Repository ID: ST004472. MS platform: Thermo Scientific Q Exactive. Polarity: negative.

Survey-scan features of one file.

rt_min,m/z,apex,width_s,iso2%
13.85,312.025,9.9e5,8,-
13.85,120.012,8.8e5,7,-
13.88,154.062,2.7e7,10,-
13.88,116.928,1.7e6,10,-
13.88,267.963,1.2e6,13,13
13.91,606.073,1.5e6,11,6
13.93,202.012,2.5e6,16,7
13.96,254.968,1.5e7,13,14
13.96,156.928,3.7e6,16,7
13.96,132.946,1.9e6,18,-
13.96,142.975,1.7e6,16,8
13.96,452.901,1.1e6,13,32
13.99,156.990,3.0e8,18,8
13.99,352.944,1.5e7,13,22
13.99,450.921,5.0e6,10,28
13.99,310.934,4.2e6,13,21
13.99,408.911,3.3e6,13,27
13.99,294.903,2.9e6,15,20
13.99,392.880,2.0e6,11,27
13.99,548.898,1.4e6,10,29
13.99,506.887,1.1e6,11,40
13.99,428.846,1.1e6,8,-
13.99,490.856,1.0e6,13,36
14.02,96.960,2.6e7,10,-
14.02,330.870,2.9e6,8,23
14.02,194.937,2.4e6,8,-
14.02,158.970,2.0e6,16,8
14.02,232.893,1.2e6,8,-
14.02,98.956,1.1e6,10,-
14.02,114.980,1.1e6,16,-
14.05,157.052,2.9e6,16,10
14.07,662.101,5.8e6,10,7
14.07,571.067,2.9e6,8,6
14.07,760.078,2.2e6,8,11
14.07,609.023,1.6e6,6,-
14.07,354.061,1.3e6,6,-
14.10,338.066,1.1e6,8,-
14.12,426.022,2.1e6,9,-
14.12,294.960,1.6e6,8,-
14.12,337.082,1.5e6,8,-
14.12,392.937,1.2e6,6,-
14.12,434.947,1.1e6,9,-
14.12,278.929,1.0e6,6,-
14.15,179.056,2.2e7,9,1
14.15,239.077,2.0e7,9,1
14.15,238.994,9.9e6,10,7
14.15,336.971,4.4e6,9,14
14.15,376.963,1.9e6,7,-
14.15,161.045,1.5e6,9,-
14.15,333.059,1.1e6,9,-
14.15,221.030,1.0e6,19,-
14.15,275.125,9.7e5,7,-
14.17,278.986,3.1e6,8,6
14.17,418.974,3.0e6,9,14
14.17,186.038,1.5e6,17,-
14.17,236.065,1.4e6,17,-
14.17,262.955,1.3e6,9,-
14.17,143.991,1.3e6,6,-
14.17,344.958,1.2e6,8,-
14.17,458.966,1.1e6,7,-
14.20,320.997,1.7e7,16,7
14.20,360.989,3.7e6,10,-
14.20,500.976,1.7e6,10,-
14.20,116.928,1.5e6,26,-
14.20,426.961,1.0e6,8,-
14.20,508.963,9.7e5,10,-
14.22,402.999,1.4e7,35,6
14.22,140.962,9.4e6,9,-
14.22,99.006,7.2e6,34,-
14.22,442.992,1.9e6,11,-
14.22,246.981,1.9e6,10,-
14.22,328.984,1.5e6,14,-
14.22,582.979,9.5e5,8,18
14.24,485.002,8.2e6,39,-
14.24,590.967,1.1e6,9,-
14.24,672.970,1.0e6,12,-
14.29,276.949,1.2e6,15,-
14.31,194.946,1.9e6,11,-
14.31,358.953,8.9e5,16,-
14.33,633.126,2.9e6,8,12
14.33,655.108,2.9e6,8,11
14.33,527.969,2.8e6,11,-
14.33,677.090,2.6e6,8,11
14.33,305.068,2.5e6,8,-
14.33,462.937,2.5e6,19,10
14.33,611.144,2.4e6,9,9
14.33,549.951,2.1e6,11,-
14.33,320.913,1.7e6,15,-
14.33,631.954,1.5e6,15,-
14.33,316.059,1.5e6,9,-
14.33,505.988,1.5e6,9,-
14.33,759.092,1.4e6,9,-
14.33,439.022,1.4e6,9,-
14.33,398.020,1.3e6,7,-
14.33,368.052,1.2e6,8,-
14.35,298.931,5.6e6,16,-
14.35,380.934,4.4e6,17,-
14.35,216.928,3.1e6,12,-
14.35,402.916,2.2e6,13,-
14.35,342.895,2.1e6,15,-
14.35,327.050,2.1e6,9,-
14.35,544.940,1.9e6,19,-
14.35,424.898,1.9e6,15,-
14.35,566.922,1.2e6,16,-
14.38,96.969,5.7e7,17,-
14.38,178.972,4.0e7,19,1
14.38,78.959,1.9e7,19,-
14.38,200.954,4.1e6,20,-
14.38,484.919,1.9e6,15,-
14.40,260.975,2.2e7,21,2
14.40,670.906,1.6e6,16,-
14.40,242.965,1.1e6,21,-
14.40,752.910,1.1e6,15,-
14.42,282.957,3.3e7,20,-
14.42,364.960,2.4e7,23,-
14.42,116.972,3.4e6,42,-
14.42,506.900,2.2e6,13,-
14.42,468.946,1.4e6,20,-
14.42,118.969,1.3e6,28,-
14.42,648.925,8.8e5,16,-
14.44,446.963,1.4e7,27,-
14.44,528.966,1.1e7,25,3
14.44,342.978,4.7e6,23,-
14.44,588.904,1.8e6,17,-
14.44,626.943,1.2e6,20,-
14.46,692.972,3.6e6,28,3
14.46,550.949,2.0e6,20,-
14.46,539.957,1.5e6,13,-
14.46,141.067,1.5e6,5,-
14.46,774.975,1.3e6,29,-
14.46,580.959,1.3e6,15,-
14.46,568.009,9.6e5,43,-
14.49,610.969,6.7e6,25,-
14.49,714.954,3.4e6,29,-
14.49,632.951,3.1e6,19,-
14.49,365.964,1.6e6,23,-
14.49,644.974,1.3e6,28,-
14.49,603.971,1.1e6,20,-
14.51,878.961,1.9e6,23,-
14.51,685.975,1.3e6,31,-
14.51,960.965,1.3e6,28,-
14.51,362.981,1.0e6,55,-
14.51,621.961,9.3e5,13,-
14.53,140.962,9.6e6,8,-
14.53,567.005,6.0e6,41,-
14.53,649.008,4.1e6,35,12
14.53,127.001,3.3e6,40,-
14.53,796.960,2.3e6,29,-
14.55,141.070,1.4e7,27,-
14.55,731.011,2.7e6,32,-
14.55,305.193,2.5e6,25,-
14.57,223.127,2.0e6,11,-
14.57,673.995,9.7e5,37,-
14.60,304.857,2.1e6,9,-
14.60,386.789,1.4e6,9,-
14.62,140.963,1.4e7,32,-
14.62,242.080,6.0e6,11,-
14.62,510.070,3.3e6,11,-
14.62,406.085,3.2e6,11,-
14.62,168.043,3.1e6,9,-
14.62,592.073,2.9e6,12,-
14.62,324.083,2.8e6,9,-
14.64,428.067,5.6e6,11,-
14.64,674.077,2.1e6,11,-
14.64,127.996,1.8e6,51,-
14.64,346.065,1.6e6,11,-
14.64,756.079,1.5e6,9,-
14.68,591.991,9.6e5,24,-
14.71,726.977,9.7e5,28,-
14.73,895.017,9.2e5,25,-
14.73,118.969,8.8e5,27,-
14.77,223.124,2.2e6,19,-
14.77,813.014,1.5e6,26,-
14.77,755.998,1.1e6,39,-
14.80,141.071,1.3e7,9,-
14.80,387.266,1.9e6,24,-
14.82,140.964,1.3e7,11,-
14.86,140.963,1.3e7,5,-
14.93,305.197,2.0e6,20,-
14.93,387.275,1.5e6,20,-
14.97,141.071,1.3e7,9,-
15.02,140.963,1.4e7,5,-
15.02,304.852,2.9e6,26,-
15.02,222.914,2.4e6,30,-
15.02,386.782,2.1e6,26,-
15.02,468.703,1.2e6,26,-
15.03,797.001,9.6e5,11,-
15.04,223.124,2.0e6,2,-
15.04,657.999,1.3e6,52,-
15.04,837.999,9.9e5,11,-
15.05,141.070,1.4e7,2,-
15.05,756.039,3.6e6,30,-
15.05,127.001,3.3e6,18,-
15.05,768.019,3.2e6,36,-
15.05,738.998,6.4e6,50,-
15.05,838.041,4.1e6,24,-
15.05,305.193,2.9e6,3,-
15.05,223.127,2.3e6,2,-
15.05,387.271,2.1e6,2,-
15.05,809.522,1.4e6,32,-
